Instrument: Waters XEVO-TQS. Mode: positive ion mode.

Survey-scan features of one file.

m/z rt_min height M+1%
622.682 8.02 1.0e7 -
628.123 8.02 8.0e6 -
628.379 8.02 7.4e6 -
496.454 8.02 7.4e6 -
539.982 8.02 6.2e6 -
539.918 8.02 6.0e6 -
798.639 8.07 7.5e6 -
667.424 8.07 6.2e6 -
149.932 8.12 2.3e7 -
666.656 8.12 1.0e7 -
520.138 8.12 7.7e6 -
446.589 8.12 7.1e6 -
583.957 8.12 7.0e6 -
607.896 8.12 6.2e6 -
583.829 8.12 6.2e6 -
651.934 8.12 6.1e6 -
628.443 8.17 8.8e6 -
562.065 8.17 7.8e6 -
842.163 8.17 6.9e6 -
496.262 8.17 6.7e6 -
667.040 8.17 6.6e6 -
842.227 8.17 6.6e6 -
842.099 8.17 6.4e6 -
535.245 8.17 6.1e6 -
578.964 8.23 8.7e6 -
540.622 8.23 6.0e6 -
118.241 8.28 2.2e7 -
118.049 8.28 2.0e7 -
118.369 8.28 1.6e7 -
534.797 8.28 8.0e6 -
362.666 8.28 7.2e6 -
534.733 8.28 7.1e6 -
117.601 8.28 6.5e6 -
650.334 8.28 6.2e6 -
518.090 8.28 6.1e6 -
150.445 8.33 9.7e6 -
652.062 8.33 6.7e6 -
665.632 8.33 6.2e6 -
755.051 8.33 6.2e6 -
606.488 8.38 8.2e6 -
623.067 8.38 7.4e6 -
584.085 8.38 7.3e6 -
518.474 8.38 6.9e6 -
607.832 8.38 6.6e6 -
606.680 8.38 6.5e6 -
608.472 8.38 6.2e6 -
358.313 8.38 6.1e6 -
584.853 8.38 6.0e6 -
651.806 8.38 5.6e6 -
628.251 8.44 7.3e6 -
650.206 8.44 6.7e6 -
563.986 8.44 6.7e6 -
584.661 8.44 6.0e6 -
667.232 8.44 6.0e6 -
754.730 8.49 7.0e6 -
562.001 8.49 7.0e6 -
518.666 8.49 6.4e6 -
150.125 8.54 2.6e7 -
474.306 8.54 7.8e6 -
474.434 8.54 7.5e6 -
623.323 8.54 6.7e6 -
607.768 8.54 5.1e6 -
150.060 8.60 2.3e7 -
150.253 8.60 2.3e7 -
149.868 8.60 2.2e7 -
150.189 8.60 2.2e7 -
149.804 8.60 2.1e7 -
149.740 8.60 2.0e7 -
150.317 8.60 1.9e7 -
149.676 8.60 1.7e7 -
539.982 8.60 7.8e6 -
584.789 8.60 7.8e6 -
540.046 8.60 7.6e6 -
563.858 8.60 6.5e6 -
535.053 8.60 6.4e6 -
358.249 8.60 6.2e6 -
496.390 8.60 6.0e6 -
149.996 8.65 2.2e7 -
117.921 8.65 2.2e7 -
149.612 8.65 9.0e6 -
535.309 8.70 6.3e6 -
518.538 8.70 6.0e6 -
578.836 8.75 7.9e6 -
562.578 8.75 7.3e6 -
696.164 8.75 5.7e6 -
799.279 8.75 5.6e6 -
564.434 8.81 5.7e6 -
539.790 8.81 5.2e6 -
445.629 8.81 5.1e6 -
518.218 8.86 8.4e6 -
584.725 8.86 7.6e6 -
496.262 8.86 7.4e6 -
139.177 8.86 6.9e6 -
606.040 8.86 6.7e6 -
627.995 8.86 5.0e6 -
150.381 8.91 1.8e7 -
563.922 8.91 6.4e6 -
474.242 8.91 5.8e6 -
606.104 8.91 5.4e6 -
535.437 8.91 5.4e6 -
519.882 8.91 4.7e6 -
474.178 8.96 6.2e6 -
623.387 8.96 6.1e6 -
628.507 8.96 5.6e6 -
535.181 9.02 5.9e6 -
798.767 9.02 5.5e6 -
842.291 9.07 6.4e6 -
842.163 9.07 6.2e6 -
667.296 9.12 6.2e6 -
303.644 9.18 6.4e6 -
711.270 9.28 6.5e6 -
683.938 9.33 2.8e7 -
683.874 9.33 2.7e7 -
684.130 9.33 2.5e7 -
684.066 9.33 2.5e7 -
684.002 9.33 2.4e7 -
683.746 9.33 2.3e7 -
683.810 9.33 2.3e7 -
684.258 9.33 2.3e7 -
683.682 9.33 2.2e7 -
684.195 9.33 2.0e7 -
684.963 9.33 1.9e7 -
684.322 9.33 1.8e7 -
683.618 9.33 1.8e7 -
683.554 9.33 1.8e7 -
684.899 9.33 1.8e7 -
684.450 9.33 1.7e7 -
684.514 9.33 1.7e7 -
685.923 9.33 1.7e7 -
685.091 9.33 1.7e7 -
684.643 9.33 1.6e7 -
684.706 9.33 1.6e7 -
685.027 9.33 1.6e7 -
685.731 9.33 1.6e7 -
684.579 9.33 1.6e7 -
685.155 9.33 1.6e7 -
684.771 9.33 1.6e7 -
684.387 9.33 1.5e7 -
685.667 9.33 1.5e7 -
685.859 9.33 1.5e7 -
683.490 9.33 1.5e7 -
685.347 9.33 1.4e7 -
686.051 9.33 1.4e7 -
686.179 9.33 1.4e7 -
685.795 9.33 1.4e7 -
686.115 9.33 1.4e7 -
685.987 9.33 1.4e7 -
685.603 9.33 1.3e7 -
686.243 9.33 1.3e7 -
685.411 9.33 1.3e7 -
685.219 9.33 1.3e7 -
685.283 9.33 1.3e7 -
685.539 9.33 1.2e7 -
685.475 9.33 1.2e7 -
683.426 9.33 1.1e7 -
487.877 9.33 8.3e6 -
684.835 9.39 1.3e7 -
757.995 9.44 3.0e7 -
758.059 9.44 2.9e7 -
757.867 9.44 2.7e7 -
757.803 9.44 2.7e7 -
757.931 9.44 2.6e7 -
758.123 9.44 2.6e7 -
757.739 9.44 2.6e7 -
757.675 9.44 2.4e7 -
757.611 9.44 2.4e7 -
758.187 9.44 2.2e7 -
759.019 9.44 2.2e7 -
757.547 9.44 2.2e7 -
758.315 9.44 2.2e7 -
758.507 9.44 2.1e7 -
758.891 9.44 2.1e7 -
758.251 9.44 2.1e7 -
758.827 9.44 2.1e7 -
758.571 9.44 2.0e7 -
758.955 9.44 2.0e7 -
759.083 9.44 2.0e7 -
758.699 9.44 1.9e7 -
758.763 9.44 1.9e7 -
758.635 9.44 1.9e7 -
758.443 9.44 1.9e7 -
758.379 9.44 1.9e7 -
759.659 9.44 1.8e7 -
759.211 9.44 1.8e7 -
759.979 9.44 1.8e7 -
757.483 9.44 1.7e7 -
759.339 9.44 1.7e7 -
759.595 9.44 1.7e7 -
759.723 9.44 1.7e7 -
760.043 9.44 1.7e7 -
759.851 9.44 1.7e7 -
760.171 9.44 1.6e7 -
759.787 9.44 1.6e7 -
759.275 9.44 1.6e7 -
759.531 9.44 1.6e7 -
760.235 9.44 1.5e7 -
759.467 9.44 1.5e7 -
759.403 9.44 1.5e7 -
513.737 9.44 1.5e7 -
760.363 9.44 1.3e7 -
760.299 9.44 1.3e7 -
516.682 9.44 1.3e7 -
757.419 9.44 1.1e7 -
760.491 9.44 1.1e7 -
798.639 9.44 1.0e7 -
760.811 9.44 1.0e7 -
760.427 9.44 9.4e6 -
760.555 9.44 8.5e6 -
759.147 9.49 2.0e7 -
760.107 9.49 1.9e7 -
759.915 9.49 1.9e7 -
798.703 9.49 8.7e6 -
831.922 9.54 1.1e7 -
516.810 9.54 9.3e6 -
542.158 9.54 8.8e6 -
542.094 9.54 7.9e6 -
832.114 9.60 1.2e7 -
831.986 9.60 1.2e7 -
831.730 9.60 1.2e7 -
542.350 9.60 1.1e7 -
832.050 9.60 1.0e7 -
832.178 9.60 1.0e7 -
832.754 9.60 1.0e7 -
542.222 9.60 1.0e7 -
832.946 9.60 9.4e6 -
832.370 9.60 9.3e6 -
542.542 9.60 9.2e6 -
542.478 9.60 9.1e6 -
542.414 9.65 1.1e7 -
571.347 9.65 1.0e7 -
570.067 9.70 1.6e7 -
570.003 9.70 1.5e7 -
570.771 9.70 1.4e7 -
571.283 9.70 1.0e7 -
571.603 9.70 9.1e6 -
571.539 9.70 8.8e6 -
542.030 9.70 7.0e6 -
570.387 9.76 2.3e7 -
570.323 9.76 2.3e7 -
570.451 9.76 2.2e7 -
570.259 9.76 2.1e7 -
570.195 9.76 2.1e7 -
570.515 9.76 2.1e7 -
570.579 9.76 2.0e7 -
570.643 9.76 1.7e7 -
570.707 9.76 1.7e7 -
569.939 9.76 1.3e7 -
571.155 9.76 1.0e7 -
571.667 9.76 9.7e6 -
571.219 9.76 9.5e6 -
571.091 9.76 9.2e6 -
571.027 9.76 9.1e6 -
570.899 9.76 8.8e6 -
665.696 9.76 8.3e6 -
570.131 9.81 1.8e7 -
570.963 9.81 1.0e7 -
571.475 9.86 9.9e6 -
240.522 9.91 9.4e6 -
752.426 9.97 1.1e7 -
610.137 9.97 9.5e6 -
562.513 10.02 1.0e7 -
754.730 10.02 9.0e6 -
797.871 10.07 1.1e7 -
609.753 10.12 1.0e7 -
609.689 10.12 9.4e6 -
711.334 10.12 9.3e6 -
753.770 10.18 8.3e6 -
610.009 10.23 1.4e7 -
752.362 10.23 1.1e7 -
794.030 10.23 1.0e7 -
794.607 10.23 1.0e7 -
794.670 10.23 9.8e6 -
820.081 10.23 9.5e6 -
622.682 10.23 9.3e6 -
609.625 10.23 9.2e6 -
794.543 10.28 1.2e7 -
820.465 10.28 1.1e7 -
609.945 10.28 1.1e7 -
794.286 10.28 1.1e7 -
794.414 10.28 1.1e7 -
820.145 10.28 1.0e7 -
666.656 10.28 9.8e6 -
610.073 10.28 9.6e6 -
540.494 10.28 9.5e6 -
794.159 10.28 9.4e6 -
808.624 10.34 1.1e7 -
820.337 10.34 1.1e7 -
754.538 10.34 1.1e7 -
794.351 10.34 1.1e7 -
820.273 10.34 1.1e7 -
754.602 10.34 1.1e7 -
794.222 10.34 1.1e7 -
820.209 10.34 1.1e7 -
609.881 10.34 1.0e7 -
610.201 10.34 9.8e6 -
808.496 10.34 9.8e6 -
808.176 10.34 9.4e6 -
518.538 10.34 9.2e6 -
460.159 10.34 8.6e6 -
752.298 10.39 1.4e7 -
808.368 10.39 1.2e7 -
820.529 10.39 1.1e7 -
474.178 10.39 1.1e7 -
820.657 10.39 1.1e7 -
820.401 10.39 1.1e7 -
820.593 10.39 1.0e7 -
794.478 10.44 1.2e7 -
808.432 10.44 1.1e7 -
822.577 10.44 1.1e7 -
808.560 10.44 1.0e7 -
496.262 10.44 9.8e6 -
666.720 10.44 9.7e6 -
798.639 10.44 9.5e6 -
797.743 10.44 8.6e6 -
808.112 10.44 8.6e6 -
606.168 10.44 8.4e6 -
822.385 10.49 1.2e7 -
822.641 10.49 1.0e7 -
822.321 10.49 1.0e7 -
460.543 10.49 8.8e6 -
822.001 10.49 7.5e6 -
797.999 10.55 1.2e7 -
609.817 10.55 1.0e7 -
822.193 10.55 1.0e7 -
665.696 10.55 8.5e6 -
798.575 10.55 8.1e6 -
798.191 10.60 1.1e7 -
489.669 10.60 1.1e7 -
711.270 10.60 1.1e7 -
798.447 10.65 1.1e7 -
822.449 10.65 1.1e7 -
822.257 10.65 1.1e7 -
570.131 10.65 9.7e6 -
822.129 10.65 9.3e6 -
797.935 10.70 9.7e6 -
750.378 10.70 8.9e6 -
822.705 10.76 8.5e6 -
628.315 10.81 1.0e7 -
711.206 10.81 1.0e7 -
562.001 10.81 8.7e6 -
518.538 10.86 1.0e7 -
562.065 10.86 9.3e6 -
606.232 10.92 1.0e7 -
496.198 10.92 9.6e6 -
570.195 10.92 9.3e6 -
606.552 10.92 8.8e6 -
496.326 10.97 1.1e7 -
628.379 10.97 9.6e6 -
528.460 10.97 8.8e6 -
583.957 10.97 8.3e6 -
430.393 11.02 8.9e6 -
570.067 11.02 7.2e6 -
518.602 11.07 8.9e6 -
539.854 11.13 9.7e6 -
540.046 11.13 9.6e6 -
628.443 11.13 8.9e6 -
628.571 11.13 8.4e6 -
239.754 11.18 1.0e7 -
473.986 11.18 9.8e6 -
518.218 11.28 1.0e7 -
496.518 11.28 9.6e6 -
430.265 11.34 9.5e6 -
570.643 11.34 7.4e6 -
583.829 11.34 7.0e6 -
570.515 11.39 1.1e7 -
798.575 11.44 9.1e6 -
798.511 11.44 8.4e6 -
584.661 11.50 9.0e6 -
584.725 11.50 9.0e6 -
528.652 11.50 8.8e6 -
334.820 11.50 8.6e6 -
584.789 11.50 8.4e6 -
430.201 11.55 8.4e6 -
474.434 11.60 1.1e7 -
561.937 11.60 8.8e6 -
606.104 11.60 8.0e6 -
487.941 11.65 8.2e6 -
517.834 11.65 8.1e6 -
518.090 11.71 9.4e6 -
539.918 11.76 8.8e6 -
496.454 11.86 9.0e6 -
517.962 11.86 8.7e6 -
584.789 11.97 9.2e6 -
460.159 11.97 9.0e6 -
622.682 12.02 8.0e6 -
528.076 12.02 7.8e6 -
585.045 12.08 9.7e6 -
628.507 12.08 8.6e6 -
539.854 12.08 7.4e6 -
570.195 12.13 8.2e6 -
797.871 12.13 7.8e6 -
496.262 12.18 9.1e6 -
628.315 12.18 8.4e6 -
583.893 12.23 1.0e7 -
628.571 12.23 9.3e6 -
628.635 12.23 8.3e6 -
528.204 12.29 1.1e7 -
540.750 12.29 9.3e6 -
687.075 12.29 8.9e6 -
496.134 12.29 8.4e6 -
